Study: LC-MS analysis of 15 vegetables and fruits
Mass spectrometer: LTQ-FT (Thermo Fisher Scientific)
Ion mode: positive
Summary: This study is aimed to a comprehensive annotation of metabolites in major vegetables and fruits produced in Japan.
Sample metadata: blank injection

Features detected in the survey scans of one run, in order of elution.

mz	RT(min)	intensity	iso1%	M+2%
552.356	63.87	6.5e3	-	-
690.446	63.87	5.2e3	-	-
480.311	63.87	5.2e3	-	-
1104.688	63.87	3.9e3	-	-
502.144	63.87	3.7e3	-	-
616.847	63.87	3.4e3	-	-
355.229	63.87	3.4e3	-	-
441.885	63.87	3.3e3	-	-
409.156	63.87	3.2e3	-	-
341.250	63.94	7.9e3	20	-
649.837	63.98	4.6e3	-	-
581.446	64.02	5.7e3	-	-
526.074	64.02	5.3e3	-	-
613.749	64.02	5.2e3	-	-
480.328	64.02	3.8e3	-	-
552.365	64.06	4.0e3	-	-
480.317	64.06	3.4e3	-	-
581.424	64.14	5.6e3	-	-
343.266	64.18	7.2e3	-	-
327.271	64.18	6.0e3	-	-
333.300	64.18	3.3e3	-	-
736.466	64.18	3.2e3	-	-
198.185	64.21	3.3e3	-	-
357.245	64.25	4.2e3	-	-
613.723	64.29	4.8e3	-	-
649.825	64.29	4.4e3	-	-
359.261	64.33	4.1e3	-	-
581.409	64.37	5.9e3	-	-
613.707	64.37	5.5e3	-	-
552.338	64.37	5.1e3	-	-
649.807	64.37	5.0e3	-	-
690.418	64.37	4.9e3	-	-
249.206	64.41	5.8e3	-	-
357.245	64.41	3.8e3	-	-
343.266	64.48	7.1e3	24	-
327.271	64.48	5.6e3	-	-
355.230	64.48	4.0e3	-	-
581.439	64.52	6.0e3	-	-
526.064	64.52	6.0e3	-	-
480.321	64.52	4.4e3	-	-
359.261	64.52	4.1e3	-	-
526.077	64.56	4.8e3	-	-
526.056	64.64	5.5e3	-	-
690.445	64.64	4.7e3	-	-
552.359	64.64	4.3e3	-	-
613.721	64.67	5.2e3	-	-
649.822	64.67	4.9e3	-	-
392.287	64.67	3.3e3	-	-
327.271	64.71	5.8e3	-	-
552.372	64.75	4.3e3	-	-
480.326	64.75	3.3e3	-	-
526.084	64.79	5.0e3	-	-
613.763	64.79	4.8e3	-	-
552.388	64.79	4.2e3	-	-
690.472	64.79	4.1e3	-	-
1380.866	64.83	3.6e3	-	-
526.070	64.91	5.1e3	-	-
690.463	64.94	4.5e3	-	-
480.329	64.94	4.0e3	-	-
736.490	64.94	3.4e3	-	-
333.300	64.98	3.1e3	-	-
355.230	65.02	4.5e3	-	-
690.450	65.06	4.7e3	-	-
376.287	65.10	3.3e3	-	-
613.724	65.14	4.3e3	-	-
581.420	65.14	4.0e3	-	-
581.399	65.14	3.2e3	-	-
690.431	65.14	3.2e3	-	-
581.438	65.17	6.5e3	-	-
502.149	65.17	3.3e3	-	-
333.299	65.21	3.5e3	-	-
526.055	65.25	6.6e3	-	-
613.734	65.25	6.1e3	-	-
581.427	65.25	6.1e3	-	-
357.245	65.25	4.7e3	25	-
480.312	65.25	4.6e3	-	-
736.478	65.25	3.7e3	-	-
441.886	65.25	3.2e3	-	-
380.938	65.25	3.2e3	-	-
327.271	65.29	7.1e3	-	-
359.261	65.29	4.8e3	-	-
581.457	65.33	7.4e3	-	-
690.475	65.33	4.9e3	-	-
480.335	65.33	4.3e3	-	-
198.185	65.33	4.1e3	-	-
409.177	65.33	3.2e3	-	-
613.755	65.40	6.2e3	-	-
552.382	65.40	5.1e3	-	-
649.847	65.40	5.0e3	-	-
690.461	65.40	4.3e3	-	-
1104.718	65.40	3.4e3	-	-
736.502	65.40	3.3e3	-	-
333.300	65.44	4.1e3	-	-
526.082	65.52	3.3e3	-	-
581.464	65.56	5.6e3	-	-
357.245	65.56	5.3e3	-	-
613.766	65.56	5.3e3	-	-
526.088	65.56	5.2e3	-	-
690.485	65.56	4.8e3	-	-
649.869	65.56	4.6e3	-	-
480.341	65.56	4.1e3	-	-
526.076	65.59	5.8e3	-	-
581.452	65.59	5.7e3	-	-
649.855	65.59	5.1e3	-	-
355.230	65.59	4.2e3	-	-
230.247	65.59	4.2e3	-	-
230.246	65.59	3.3e3	-	-
552.374	65.67	5.1e3	-	-
376.288	65.67	3.9e3	-	-
581.434	65.71	5.8e3	-	-
526.061	65.71	5.2e3	-	-
649.836	65.71	5.0e3	-	-
552.364	65.71	4.5e3	-	-
480.327	65.75	4.4e3	-	-
581.427	65.82	6.1e3	-	-
613.725	65.82	5.6e3	-	-
649.828	65.82	5.3e3	-	-
526.053	65.82	5.1e3	-	-
690.437	65.82	4.4e3	-	-
480.312	65.82	3.5e3	-	-
552.357	65.90	4.2e3	-	-
613.733	65.94	5.7e3	-	-
359.261	65.94	5.2e3	-	-
480.318	65.94	4.3e3	-	-
1380.847	65.98	3.4e3	-	-
333.300	65.98	3.4e3	-	-
736.479	66.03	3.4e3	-	-
1104.695	66.03	3.2e3	-	-
649.850	66.06	5.1e3	-	-
376.287	66.06	3.3e3	-	-
327.271	66.10	7.2e3	25	-
526.054	66.10	4.7e3	-	-
355.230	66.14	4.1e3	-	-
480.337	66.18	4.3e3	-	-
343.295	66.18	4.2e3	19	-
581.452	66.22	5.7e3	-	-
613.755	66.22	5.7e3	-	-
526.082	66.22	5.5e3	-	-
649.861	66.22	5.1e3	-	-
552.384	66.22	4.7e3	-	-
690.476	66.22	4.7e3	-	-
327.271	66.29	7.7e3	-	-
613.761	66.33	3.9e3	-	-
480.334	66.33	3.6e3	-	-
359.261	66.37	5.1e3	29	-
613.769	66.37	3.3e3	-	-
581.458	66.41	4.0e3	-	-
581.442	66.48	6.1e3	-	-
613.743	66.48	5.7e3	-	-
552.371	66.48	5.1e3	-	-
690.458	66.48	4.9e3	-	-
357.245	66.48	4.9e3	-	-
526.068	66.52	6.3e3	-	-
649.845	66.52	5.5e3	-	-
480.325	66.52	4.5e3	-	-
1380.874	66.52	3.6e3	-	-
1104.714	66.52	3.3e3	-	-
502.160	66.56	3.2e3	-	-
355.230	66.64	5.1e3	-	-
690.444	66.64	3.9e3	-	-
581.446	66.71	6.4e3	-	-
613.748	66.71	5.8e3	-	-
690.463	66.71	4.8e3	-	-
736.489	66.71	3.9e3	-	-
333.300	66.71	3.1e3	-	-
409.169	66.71	3.1e3	-	-
249.206	66.79	6.1e3	-	-
359.261	66.83	4.9e3	-	-
526.075	66.83	4.7e3	-	-
552.381	66.83	4.1e3	-	-
357.245	66.83	4.1e3	31	-
480.331	66.83	3.6e3	-	-
526.051	66.87	4.4e3	-	-
613.720	66.87	4.1e3	-	-
552.351	66.87	3.7e3	-	-
690.431	66.87	3.6e3	-	-
333.300	66.87	3.3e3	-	-
376.288	66.94	3.4e3	-	-
502.156	66.94	3.3e3	-	-
613.728	67.02	6.1e3	-	-
581.427	67.02	5.6e3	-	-
649.830	67.02	5.6e3	-	-
526.056	67.02	5.4e3	-	-
690.443	67.02	5.3e3	-	-
552.357	67.02	5.2e3	-	-
480.313	67.02	4.5e3	-	-
1380.836	67.02	3.7e3	-	-
1104.681	67.02	3.3e3	-	-
441.895	67.09	3.5e3	-	-
345.282	67.17	3.1e3	-	-
581.446	67.21	6.2e3	-	-
526.071	67.21	6.1e3	-	-
649.846	67.21	5.4e3	-	-
552.374	67.21	4.5e3	-	-
480.327	67.21	4.3e3	-	-
333.300	67.25	3.5e3	-	-
789.094	67.25	3.5e3	-	-
381.243	67.25	3.4e3	-	-
613.754	67.29	5.7e3	-	-
676.595	67.29	4.0e3	-	-
502.167	67.29	3.4e3	-	-
526.078	67.32	6.3e3	-	-
357.245	67.32	5.5e3	-	-
649.857	67.32	5.2e3	-	-
690.467	67.32	4.8e3	-	-
480.333	67.32	4.2e3	-	-
441.908	67.32	3.3e3	-	-
502.160	67.32	3.1e3	-	-
327.271	67.40	8.0e3	-	-
359.261	67.40	5.1e3	-	-
376.287	67.44	4.1e3	-	-
613.732	67.48	6.3e3	-	-
526.058	67.48	6.3e3	-	-
581.433	67.48	6.2e3	-	-
552.360	67.48	5.2e3	-	-
649.832	67.48	5.2e3	-	-
690.445	67.48	4.4e3	-	-
357.245	67.51	6.0e3	-	-
1104.718	67.51	3.3e3	-	-
381.243	67.55	3.4e3	-	-
526.086	67.59	5.7e3	-	-
581.464	67.59	5.5e3	-	-
649.869	67.59	4.9e3	-	-
333.300	67.59	3.5e3	-	-
526.072	67.63	5.9e3	-	-
552.368	67.70	4.3e3	-	-
613.736	67.74	5.7e3	-	-
359.261	67.74	5.5e3	-	-
581.436	67.74	5.4e3	-	-
649.838	67.74	4.7e3	-	-
480.334	67.78	4.0e3	-	-
345.282	67.86	3.1e3	-	-
526.067	67.90	5.3e3	-	-
613.745	67.90	5.1e3	-	-
480.328	67.90	4.4e3	-	-
745.536	67.90	3.5e3	-	-
355.230	67.93	5.1e3	-	-
613.770	67.93	3.6e3	-	-
526.096	67.93	3.6e3	-	-
198.185	67.93	3.3e3	-	-
552.399	67.93	3.2e3	-	-
258.279	68.05	5.0e3	-	-
381.243	68.05	4.2e3	-	-
359.261	68.08	5.5e3	-	-
333.300	68.08	3.3e3	-	-
581.457	68.16	6.4e3	-	-
613.760	68.16	5.8e3	-	-
357.245	68.20	4.1e3	-	-
508.020	68.20	3.2e3	-	-
373.240	68.24	3.1e3	-	-
526.059	68.28	5.0e3	-	-
480.338	68.35	4.6e3	-	-
526.076	68.39	6.4e3	-	-
649.855	68.39	5.9e3	-	-
552.379	68.39	5.2e3	-	-
581.450	68.43	6.8e3	-	-
613.753	68.43	6.6e3	-	-
690.470	68.43	5.4e3	-	-
318.300	68.43	4.7e3	-	-
736.502	68.43	3.8e3	-	-
1104.733	68.43	3.2e3	-	-
359.261	68.47	6.0e3	-	-
198.185	68.47	3.8e3	-	-
355.230	68.50	5.4e3	-	-
249.206	68.54	5.4e3	-	-
380.954	68.58	3.2e3	-	-
1380.895	68.62	3.5e3	-	-
441.906	68.62	3.3e3	-	-
355.230	68.66	4.9e3	-	-
381.243	68.69	4.4e3	-	-
357.245	68.69	4.3e3	-	-
613.721	68.73	3.3e3	-	-
581.422	68.73	3.3e3	-	-
526.066	68.77	5.9e3	-	-
613.739	68.77	5.6e3	-	-
552.357	68.77	3.3e3	-	-
1104.702	68.77	3.1e3	-	-
613.771	68.88	5.6e3	-	-
581.469	68.88	5.5e3	-	-
526.092	68.88	5.5e3	-	-
649.875	68.88	4.9e3	-	-
512.272	68.88	3.7e3	-	-
381.243	68.92	3.4e3	-	-
581.459	68.96	7.1e3	-	-
613.762	68.96	6.5e3	-	-
649.864	68.96	5.4e3	-	-
480.340	68.96	4.8e3	-	-
736.510	68.96	3.9e3	-	-
376.287	69.04	4.3e3	-	-
1380.837	69.11	3.5e3	-	-
649.831	69.15	5.6e3	-	-
526.058	69.19	5.8e3	-	-
613.737	69.19	5.8e3	-	-
690.444	69.19	5.4e3	-	-
552.360	69.19	5.4e3	-	-
359.261	69.19	5.2e3	28	-
480.315	69.19	4.9e3	-	-
381.243	69.19	4.7e3	26	-
345.282	69.19	3.4e3	-	-
373.240	69.19	3.2e3	-	-
249.206	69.26	4.8e3	-	-
441.890	69.26	3.3e3	-	-
502.145	69.26	3.3e3	-	-
613.728	69.34	7.0e3	-	-
376.287	69.34	5.1e3	-	-
736.469	69.34	3.8e3	-	-
581.422	69.38	4.0e3	-	-
552.352	69.38	3.4e3	-	-
581.439	69.42	7.0e3	-	-
649.843	69.42	5.4e3	-	-
355.230	69.42	5.4e3	22	-
526.063	69.49	5.4e3	-	-
345.282	69.53	3.4e3	-	-
690.472	69.57	4.7e3	-	-
552.382	69.57	4.2e3	-	-
581.457	69.61	5.4e3	-	-
613.759	69.61	5.4e3	-	-
526.082	69.61	4.6e3	-	-
480.333	69.61	3.8e3	-	-
581.449	69.64	6.7e3	-	-
526.074	69.64	6.7e3	-	-
552.374	69.64	5.5e3	-	-
649.848	69.64	5.5e3	-	-
480.329	69.64	4.9e3	-	-
502.162	69.64	3.4e3	-	-
359.261	69.68	6.1e3	23	-
333.300	69.72	3.6e3	-	-
1380.846	69.72	3.1e3	-	-
526.066	69.80	4.5e3	-	-
376.288	69.83	4.5e3	-	-
345.282	69.87	3.7e3	-	-
342.254	69.87	3.4e3	-	-
613.714	69.91	5.0e3	-	-
649.812	69.91	4.7e3	-	-
552.344	69.91	4.4e3	-	-
333.299	69.91	3.6e3	-	-
581.420	69.95	6.5e3	-	-
526.047	69.95	6.1e3	-	-
480.310	69.95	4.4e3	-	-
736.460	69.95	3.6e3	-	-
690.434	70.03	5.2e3	-	-
441.883	70.03	3.2e3	-	-
526.058	70.06	5.7e3	-	-
552.354	70.06	5.6e3	-	-
357.245	70.06	4.5e3	-	-
502.143	70.06	3.5e3	-	-
359.261	70.10	6.4e3	-	-
381.243	70.10	4.8e3	-	-
249.206	70.14	5.6e3	-	-
355.230	70.18	5.3e3	-	-
613.747	70.21	6.4e3	-	-
581.444	70.21	6.2e3	-	-
480.325	70.21	4.6e3	-	-
613.722	70.25	7.1e3	-	-
228.194	70.33	4.8e3	-	-
736.471	70.33	3.5e3	-	-
581.427	70.37	6.0e3	-	-
526.054	70.37	5.7e3	-	-
480.311	70.37	4.3e3	-	-
198.185	70.40	3.4e3	-	-
613.713	70.44	5.4e3	-	-
690.425	70.44	4.0e3	-	-
373.240	70.44	3.1e3	-	-
357.245	70.48	3.3e3	-	-
613.750	70.52	5.1e3	-	-
649.850	70.52	4.2e3	-	-
690.444	70.55	5.8e3	-	-
502.149	70.55	3.9e3	-	-
1104.689	70.55	3.6e3	-	-
342.254	70.55	3.4e3	-	-
581.435	70.59	7.1e3	-	-
526.063	70.59	6.8e3	-	-
552.365	70.59	6.5e3	-	-
480.318	70.59	5.1e3	-	-
409.162	70.59	3.7e3	-	-
613.731	70.62	6.9e3	-	-
649.832	70.62	6.1e3	-	-
229.180	70.62	4.1e3	-	-
736.476	70.62	3.9e3	-	-
381.243	70.62	3.6e3	-	-
250.178	70.62	3.5e3	-	-
355.230	70.70	4.7e3	-	-
1380.844	70.70	4.0e3	-	-
552.370	70.74	5.9e3	-	-
526.068	70.74	5.8e3	-	-
480.324	70.74	4.8e3	-	-
345.282	70.74	4.1e3	-	-
736.488	70.74	4.1e3	-	-
1104.707	70.74	3.5e3	-	-
409.166	70.74	3.4e3	-	-
229.179	70.74	3.2e3	-	-
613.742	70.78	7.2e3	-	-
250.178	70.78	3.6e3	-	-
441.898	70.78	3.5e3	-	-
380.947	70.78	3.1e3	-	-
502.155	70.81	3.5e3	-	-
581.442	70.85	6.6e3	-	-
357.245	70.89	3.6e3	-	-
390.267	70.89	3.4e3	-	-
613.709	70.92	5.7e3	-	-
